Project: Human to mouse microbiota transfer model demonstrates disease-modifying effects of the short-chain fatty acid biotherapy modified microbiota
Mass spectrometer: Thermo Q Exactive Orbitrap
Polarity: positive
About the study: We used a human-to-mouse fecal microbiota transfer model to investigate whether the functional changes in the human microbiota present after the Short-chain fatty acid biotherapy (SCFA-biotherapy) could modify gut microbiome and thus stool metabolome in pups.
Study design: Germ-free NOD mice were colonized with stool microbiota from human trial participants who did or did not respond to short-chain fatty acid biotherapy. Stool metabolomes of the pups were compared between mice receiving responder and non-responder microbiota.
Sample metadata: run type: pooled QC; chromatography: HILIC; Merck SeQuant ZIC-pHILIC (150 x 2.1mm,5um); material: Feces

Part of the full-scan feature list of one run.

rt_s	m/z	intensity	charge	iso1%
667	171.1134	3.4e6	-	-
681	144.9826	4.0e6	-	-
682	150.0588	2.8e7	1	6
684	133.0322	5.3e6	1	5
686	188.1286	5.3e6	1	12
688	138.0554	1.9e6	1	10
688	187.1368	1.6e6	-	-
690	187.1084	2.3e8	1	9
695	205.0979	1.6e7	-	-
695	276.1964	2.1e6	1	25
695	146.9807	1.9e6	-	-
696	188.0713	6.4e6	-	-
696	213.1238	2.0e6	-	-
700	217.1188	1.7e8	1	10
700	206.1021	2.3e6	-	-
705	194.1183	3.3e6	-	-
705	104.0708	2.4e6	-	-
712	198.1245	7.9e6	1	9
716	128.9538	7.3e6	-	-
716	227.1146	4.8e6	1	12
724	160.0974	1.9e6	-	-
725	213.0990	2.9e7	1	9
731	278.1241	8.6e6	1	13
732	130.0866	1.8e8	1	7
735	260.1135	1.7e6	-	-
738	253.1302	2.0e6	1	11
739	203.1398	1.8e6	1	8
744	118.0865	9.7e7	1	5
744	616.1776	1.6e6	1	40
749	172.1337	9.3e6	1	10
753	224.1287	2.6e6	-	-
759	200.1765	2.2e6	1	12
759	116.0819	1.8e6	-	-
760	212.1285	2.1e6	-	-
761	116.0708	3.2e8	1	6
762	344.0916	1.1e7	1	14
762	262.1290	7.5e6	1	14
762	116.0794	2.5e6	-	-
763	116.0642	1.8e6	-	-
764	173.0926	3.5e6	1	9
768	255.1015	1.4e7	1	9
768	256.0822	3.4e6	1	13
768	277.0834	1.7e6	1	8
779	162.1130	1.1e7	1	8
779	146.1180	8.9e6	1	9
779	160.1337	7.2e6	1	9
782	203.1033	2.3e6	1	11
784	385.1295	2.1e7	1	18
785	182.0818	2.8e7	1	9
785	165.0552	4.0e6	1	7
785	136.0761	2.8e6	1	10
788	327.1305	2.3e7	1	15
801	246.1818	1.9e6	1	13
804	230.1141	2.7e7	1	9
815	234.0776	1.5e7	-	-
815	258.1107	6.6e6	1	9
817	461.2726	1.8e6	1	23
818	360.2247	2.1e6	1	23
819	212.0957	1.3e8	-	-
819	239.1397	1.4e7	1	13
819	97.9915	1.8e6	-	-
822	235.0812	2.1e6	-	-
823	332.5623	2.0e8	2	25
823	664.1176	1.1e8	1	26
823	213.0993	1.3e7	-	-
823	348.0709	9.0e6	-	-
823	428.0360	2.9e6	-	-
823	524.0588	2.8e6	1	22
823	675.1053	1.9e6	2	80
823	445.7430	1.7e6	3	45
824	686.0984	1.0e7	1	31
824	214.0914	6.1e6	-	-
824	708.0803	4.0e6	1	27
826	542.0699	1.3e7	1	17
826	666.1226	6.4e6	1	21
826	136.0625	3.1e6	1	10
827	123.0555	1.8e7	-	-
827	334.0661	1.9e6	-	-
829	233.1137	3.3e6	1	13
829	203.0535	2.8e6	-	-
830	104.0708	3.3e6	1	6
831	288.0939	2.3e6	1	13
832	247.1406	1.8e6	-	-
833	375.2233	1.6e6	-	-
834	309.1297	3.9e6	1	14
835	338.1828	3.3e6	1	16
836	146.1656	4.7e6	-	-
837	250.0510	2.5e6	1	13
837	490.2518	1.9e6	-	-
841	362.0789	1.9e6	1	16
842	473.1206	1.5e7	1	17
842	344.0663	4.9e6	1	10
842	247.0930	4.6e6	-	-
842	112.0507	3.7e6	1	6
843	237.0642	1.6e6	2	20
845	258.1105	6.3e7	1	9
845	280.0925	7.6e6	-	-
847	205.0689	9.2e6	1	8
852	665.1015	2.4e6	1	25
852	277.1037	2.1e6	1	12
852	220.0823	1.6e6	-	-
857	251.0702	3.4e6	1	9
864	308.0915	1.4e8	1	12
864	330.0738	1.0e7	1	14
864	352.0559	2.2e6	1	15
864	296.1724	1.7e6	1	16
865	132.0659	1.3e8	1	6
865	148.5899	1.5e6	-	-
866	233.0775	3.6e6	-	-
866	177.1008	1.6e6	-	-
867	404.2147	1.7e6	1	22
869	110.0715	1.1e7	1	7
869	134.0450	2.0e6	-	-
870	215.6191	3.8e6	2	29
870	178.0592	2.0e6	-	-
871	156.0772	2.1e8	1	7
871	285.0698	1.6e6	1	13
872	120.0658	3.6e7	1	5
872	110.0715	1.1e7	1	7
872	157.0742	2.2e6	-	-
872	263.0879	8.7e6	-	-
874	252.1084	1.7e6	1	10
874	156.0668	1.7e6	-	-
876	90.0551	1.6e6	-	-
878	132.0770	2.4e8	1	5
879	133.0742	2.8e6	-	-
881	384.1156	2.2e6	-	-
882	129.0662	3.0e6	-	-
883	90.0551	7.4e6	-	-
885	249.1087	9.6e6	1	10
886	195.0805	2.1e6	1	9
887	90.0551	1.4e7	1	4
890	97.9915	2.3e6	-	-
891	276.1560	5.4e6	1	13
891	274.1040	3.1e6	1	12
891	302.1352	2.5e6	1	21
892	230.0962	3.1e6	-	-
893	148.0608	2.6e8	1	6
893	244.1661	4.3e7	1	12
893	102.0551	4.9e6	1	5
893	170.0429	3.4e6	1	7
894	192.0248	3.0e6	-	-
896	122.5867	4.0e6	-	-
897	288.1560	3.6e6	-	-
900	147.0527	2.4e6	-	-
901	340.2600	5.2e7	-	-
901	147.0559	6.4e6	-	-
902	130.0502	4.3e8	1	6
902	148.0738	6.8e6	-	-
902	171.0768	3.2e6	-	-
902	358.1650	1.9e6	-	-
903	147.0768	8.6e8	1	6
903	276.7286	2.9e6	2	27
903	191.0412	2.3e6	-	-
903	315.1283	2.2e6	-	-
903	146.0931	1.6e6	-	-
904	169.0589	2.4e7	-	-
904	101.0711	5.2e6	1	7
904	151.0479	1.8e6	-	-
905	245.0617	7.9e6	-	-
905	147.0646	7.8e6	-	-
905	147.0865	5.9e6	-	-
905	185.0329	5.6e6	-	-
905	147.0928	4.2e6	-	-
905	130.0400	3.4e6	-	-
905	147.1010	3.2e6	-	-
905	130.0585	2.9e6	-	-
905	130.0637	2.3e6	-	-
905	130.0702	1.7e6	-	-
906	489.1157	2.2e7	1	18
908	245.5632	1.6e6	-	-
909	147.0574	3.5e6	-	-
909	378.0716	1.9e6	-	-
911	147.0961	2.0e6	-	-
912	335.0649	2.0e6	1	22
913	173.0217	3.3e6	-	-
913	341.1937	1.7e6	-	-
913	98.9841	1.6e6	-	-
914	184.0464	3.9e6	-	-
914	184.0961	2.7e6	-	-
915	206.0559	1.6e7	1	5
915	184.0604	5.3e6	-	-
916	134.0451	9.0e6	1	6
916	300.0850	2.8e6	-	-
916	222.0295	1.8e6	-	-
917	255.1342	2.1e6	-	-
918	184.0739	6.2e8	1	5
918	245.1138	5.8e7	1	11
918	336.0484	6.9e6	1	15
918	262.0511	6.0e6	-	-
918	428.1799	4.2e6	-	-
920	87.0442	1.4e7	-	-
920	184.0517	3.1e6	-	-
921	186.0782	5.1e6	1	6
921	155.0432	5.0e6	-	-
921	124.9999	2.6e6	-	-
923	104.0708	2.6e8	1	4
923	315.1590	3.9e6	-	-
923	122.0815	2.0e7	-	-
923	133.0611	1.9e7	1	6
923	86.0602	1.0e7	1	6
924	87.0442	1.9e7	1	6
924	130.1594	1.5e6	-	-
925	104.0638	2.3e6	-	-
926	104.0594	2.0e6	-	-
927	184.1015	2.6e6	-	-
928	263.0530	3.1e6	1	10
929	184.1056	2.5e6	-	-
930	97.9915	2.9e6	-	-
936	485.2001	5.8e6	1	24
938	228.1797	1.8e6	-	-
938	351.2512	1.8e6	-	-
938	349.0551	1.7e6	1	16
938	184.1059	1.5e6	-	-
939	231.0529	2.1e6	-	-
939	184.0418	2.0e6	-	-
940	414.1641	5.1e6	1	16
941	231.0976	4.2e8	1	10
941	253.0800	1.9e6	1	17
942	442.1862	5.1e6	1	18
943	231.1170	1.8e6	-	-
944	284.1723	6.3e6	1	15
944	341.2631	5.6e6	-	-
947	128.9538	2.3e6	-	-
947	231.0664	1.5e6	-	-
952	399.1452	1.7e7	1	20
954	176.1035	3.3e6	1	8
956	146.1656	6.1e6	-	-
957	106.0501	1.1e7	1	4
960	97.9915	2.8e6	-	-
965	319.0729	3.5e6	1	12
966	285.1453	2.2e6	1	14
969	164.0088	1.7e6	-	-
970	288.0937	9.8e6	1	13
970	142.0268	5.8e6	-	-
970	250.0516	4.8e6	1	9
972	251.6297	1.9e6	2	26
975	234.0777	7.1e6	1	8
976	310.0756	2.8e6	1	14
977	326.0497	2.2e6	1	16
978	447.0687	6.6e6	1	14
979	97.9915	2.6e6	-	-
993	142.9485	2.0e6	-	-
994	308.0916	7.1e6	1	13
1005	372.5455	1.5e6	2	27
1008	219.1345	3.0e6	1	12
1021	144.9826	3.1e6	-	-
1021	236.1764	2.6e6	-	-
1027	374.1565	3.4e6	1	20
1039	250.0516	2.4e6	1	9
1042	177.0512	1.2e7	1	5
1042	134.0452	7.0e6	1	4
1042	199.0333	4.1e6	1	6
1042	613.1600	3.3e6	1	26
1044	234.0777	6.0e6	-	-
1044	307.0840	3.9e6	2	28
1045	203.0534	8.9e6	1	7
1052	97.9915	2.8e6	1	4
1053	242.6426	7.4e6	1	5
1056	243.1443	1.9e6	2	18
1060	188.1764	6.7e6	-	-
1061	146.1656	5.6e6	-	-
1073	97.9915	3.0e6	-	-
1092	128.9538	1.7e6	-	-
1108	188.1163	1.6e6	-	-
1133	131.1183	1.7e7	1	7
1140	97.9915	3.0e6	-	-
1156	206.1527	3.4e6	2	30
1194	97.9915	3.3e6	-	-
1226	309.1662	1.8e6	-	-
1233	369.2502	4.2e6	1	20
1233	97.9915	3.8e6	-	-
1233	185.1291	2.4e6	2	21
1234	358.2535	2.8e6	1	14
1237	357.2501	1.5e7	-	-
1237	179.1291	8.8e6	2	19
1242	104.1072	3.1e7	1	6
1242	146.1656	6.3e6	1	8
1251	203.1509	7.0e6	1	8
1251	97.9915	3.9e6	-	-
1256	97.9915	3.9e6	-	-
1264	189.1603	8.0e7	1	9
1267	122.0714	2.1e6	1	8
1273	265.1123	1.3e7	1	13
1273	123.0406	6.5e6	-	-
1274	139.0183	3.7e6	-	-
1286	252.1636	1.9e6	2	30
1287	133.0975	9.4e6	1	6
1288	116.0709	5.8e6	-	-
1289	246.1818	8.4e6	1	13
1331	358.2012	2.4e6	1	16
1332	147.1132	7.3e7	1	7
1332	130.0866	2.2e7	1	6
1333	169.0953	2.0e6	1	9
1410	97.9915	4.3e6	-	-
1411	175.1195	1.0e8	1	7
1491	97.9915	4.2e6	-	-
1566	97.9915	4.2e6	-	-
1624	234.0776	4.7e6	-	-
1624	317.1727	3.3e6	1	20
1626	294.2068	1.6e6	1	19
1627	165.0551	3.3e6	1	9
1627	183.0658	2.6e6	1	9
1627	161.0965	2.5e6	1	11
1627	221.1177	1.8e6	1	12
1628	196.9550	1.9e6	-	-
1628	102.0915	1.7e6	-	-
1630	212.0956	9.5e7	1	8
1630	171.1133	3.1e6	1	8
1638	194.1183	2.3e6	-	-
1644	228.1963	5.1e6	-	-
1644	177.0551	3.2e6	-	-
1644	343.1543	2.6e6	-	-
1645	278.2132	3.5e6	-	-
1646	163.0758	9.6e6	1	14
1646	400.2446	4.5e6	1	24
1646	144.1386	3.3e6	-	-
1646	360.1814	2.5e6	-	-
1646	172.1701	2.3e6	-	-
1646	238.1807	1.8e6	-	-
1647	276.1962	4.7e7	1	19
1647	239.1284	1.1e7	-	-
1647	453.8458	6.1e6	-	-
1647	158.1544	5.4e6	-	-
1647	149.0237	4.4e6	1	11
1647	279.1594	4.0e6	-	-
1647	223.0971	3.8e6	1	15
1647	227.6776	2.4e6	-	-
1647	220.1336	1.9e6	-	-
1648	340.2598	3.3e8	2	42
1648	227.1759	1.2e8	1	12
1648	470.3709	4.3e7	1	31
1648	200.2015	6.6e6	-	-
1648	497.3383	4.4e6	1	34
1648	383.2177	3.1e6	1	22
1649	453.3443	2.1e8	1	28
1649	696.5387	8.1e6	-	-
1649	222.1494	3.6e6	1	17
1649	475.3257	2.4e6	-	-
1650	681.5181	6.1e6	1	21
1650	172.1336	2.5e6	1	14
1650	240.1320	1.6e6	-	-
1651	341.7644	6.0e6	-	-
1651	340.2262	2.3e6	-	-
1652	679.5120	6.3e7	-	-
1652	455.3502	1.0e7	-	-
1652	228.2325	1.5e6	-	-
1653	114.0915	1.8e6	-	-
1653	453.2783	1.8e6	-	-
1654	217.1078	1.8e6	-	-
1657	697.5413	3.7e6	-	-
1658	225.1966	2.8e6	1	18
1694	701.4945	2.9e6	-	-
1698	277.2300	2.2e6	-	-
1699	331.2546	3.0e6	2	44
1699	351.7522	1.9e6	2	42
1700	340.2943	1.6e6	-	-
1702	680.5151	2.7e7	-	-
1703	340.2165	2.6e6	2	41
1704	351.2508	4.8e6	-	-
1705	276.7284	6.6e6	-	-
1756	151.0329	1.7e6	-	-
